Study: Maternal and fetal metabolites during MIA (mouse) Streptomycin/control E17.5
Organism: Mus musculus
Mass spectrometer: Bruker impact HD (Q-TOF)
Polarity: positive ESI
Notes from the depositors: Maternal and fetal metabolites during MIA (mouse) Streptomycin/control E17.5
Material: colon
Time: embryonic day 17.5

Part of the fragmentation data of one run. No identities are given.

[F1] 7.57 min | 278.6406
mass/charge;abundance %
104.110;100.0
216.986;90.8
225.132;86.7
184.075;75.5
136.931;68.4
131.001;58.2
95.088;54.1
93.072;49.0
228.986;49.0
135.083;46.9
181.025;46.9
172.952;40.8
105.045;39.8
82.073;38.8
243.132;38.8
257.107;37.7
149.012;36.7
234.136;36.7
139.031;35.7
171.069;35.7
246.987;35.7
269.106;35.7

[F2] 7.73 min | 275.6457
mass/charge;abundance %
240.097;100.0
214.945;58.9
184.071;42.6
256.001;38.8
86.095;38.0
104.108;35.7
274.013;33.3
244.139;31.8
163.146;28.7
189.948;25.6
257.203;25.6
267.148;25.6
131.004;24.8
241.112;24.8
228.146;24.0
272.698;24.0
211.988;23.3
216.982;23.3
244.024;23.3
256.205;22.5
265.166;22.5
83.087;21.7

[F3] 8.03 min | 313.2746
mass/charge;abundance %
313.275;100.0
296.298;45.9
184.073;16.5
256.008;16.2
300.184;11.6
109.103;10.2
279.235;9.3
302.188;8.6
149.015;8.1
103.080;7.7
102.089;7.4
296.217;7.4
297.296;7.4
239.080;7.2
136.933;7.0
126.097;6.7
263.155;6.7
283.043;6.7
124.999;6.5
288.179;6.3
105.032;6.0
294.291;6.0

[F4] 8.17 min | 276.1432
mass/charge;abundance %
244.955;100.0
213.960;89.6
81.070;86.2
154.942;84.5
269.984;79.3
256.026;72.4
226.939;70.7
246.987;70.7
149.133;67.2
190.964;63.8
240.100;56.9
256.306;55.2
206.944;53.5
231.941;53.5
184.074;51.7
207.111;50.0
131.086;48.3
158.937;46.6
172.933;44.8
207.069;44.8
261.186;39.6
267.971;39.6

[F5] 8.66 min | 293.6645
mass/charge;abundance %
184.073;100.0
240.103;55.8
216.978;41.4
104.106;38.2
125.001;37.7
154.944;27.2
190.968;26.6
172.957;24.1
228.975;21.3
185.082;19.3
277.217;18.4
131.003;18.1
275.157;17.8
112.992;17.3
149.016;17.3
135.926;16.4
210.971;16.4
198.969;16.1
273.161;15.6
285.151;14.7
158.141;14.2
136.932;13.9

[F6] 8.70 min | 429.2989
mass/charge;abundance %
429.299;100.0
427.300;6.0
395.280;5.3
426.798;4.9
341.307;3.4
254.116;2.9
427.362;2.7
149.126;2.5
280.841;2.5
393.250;2.5
337.170;2.4
85.103;2.3
246.240;2.3
426.293;2.3
169.028;2.2
396.277;2.1
264.248;2.0
349.143;2.0
366.142;2.0
152.107;1.9
161.133;1.9
324.320;1.9

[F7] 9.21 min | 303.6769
mass/charge;abundance %
88.042;100.0
303.678;84.8
264.175;74.7
127.118;64.6
100.111;55.7
189.162;50.6
113.101;46.8
257.082;46.8
240.097;45.6
291.162;45.6
294.056;45.6
147.088;44.3
279.805;44.3
111.121;43.0
274.147;41.8
270.147;39.2
183.120;38.0
106.064;36.7
281.863;35.4
286.003;35.4
197.137;34.2
294.861;32.9

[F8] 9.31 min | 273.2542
mass/charge;abundance %
273.255;100.0
91.050;24.5
212.236;18.0
250.127;16.6
186.964;13.6
256.205;13.5
259.130;9.9
271.315;8.6
85.102;8.3
168.960;7.2
150.950;6.6
235.781;5.5
235.186;5.3
243.255;5.2
127.150;5.0
120.083;4.1
136.046;4.1
132.073;3.8
204.874;3.8
250.826;3.8
270.151;3.8
255.164;3.6

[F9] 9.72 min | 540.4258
mass/charge;abundance %
540.428;100.0
270.280;48.7
169.088;15.3
396.355;11.9
271.282;8.3
478.328;6.2
197.081;5.4
184.073;5.2
397.355;3.7
297.165;3.6
367.324;3.4
398.756;3.4
339.221;3.2
399.268;3.0
155.108;2.5
86.097;2.5
522.525;2.3
408.786;2.3
537.373;2.2
337.210;2.1
425.789;2.1
402.766;2.0

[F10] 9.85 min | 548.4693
mass/charge;abundance %
548.469;100.0
219.175;38.2
270.280;35.4
184.075;24.9
271.281;10.4
220.177;5.8
203.144;4.9
288.287;3.6
104.107;3.2
369.339;2.4
424.236;2.1
545.341;2.1
270.223;1.9
332.221;1.6
283.246;1.6
546.457;1.5
494.431;1.4
305.228;1.3
527.488;1.3
256.266;1.2
341.303;1.2
250.083;1.1

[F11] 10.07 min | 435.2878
mass/charge;abundance %
169.027;100.0
113.000;46.8
187.036;36.7
435.290;32.5
95.087;7.6
239.161;6.8
109.102;6.5
135.122;6.2
249.260;6.2
323.289;6.0
123.117;5.6
137.132;5.5
97.103;5.4
170.035;4.8
139.017;4.6
124.126;3.8
145.059;3.6
153.161;3.5
145.181;3.3
433.298;3.1
133.107;2.9
127.104;2.8

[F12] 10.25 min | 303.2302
mass/charge;abundance %
303.228;100.0
301.284;50.0
91.051;34.9
181.128;10.8
240.266;10.1
263.206;10.1
259.243;9.8
228.140;9.5
301.210;9.3
219.127;9.0
103.060;7.4
277.069;7.4
157.097;6.9
259.098;6.9
109.102;6.3
138.057;6.3
199.171;6.3
269.234;5.6
161.134;5.3
269.210;5.3
185.126;5.0
286.269;5.0
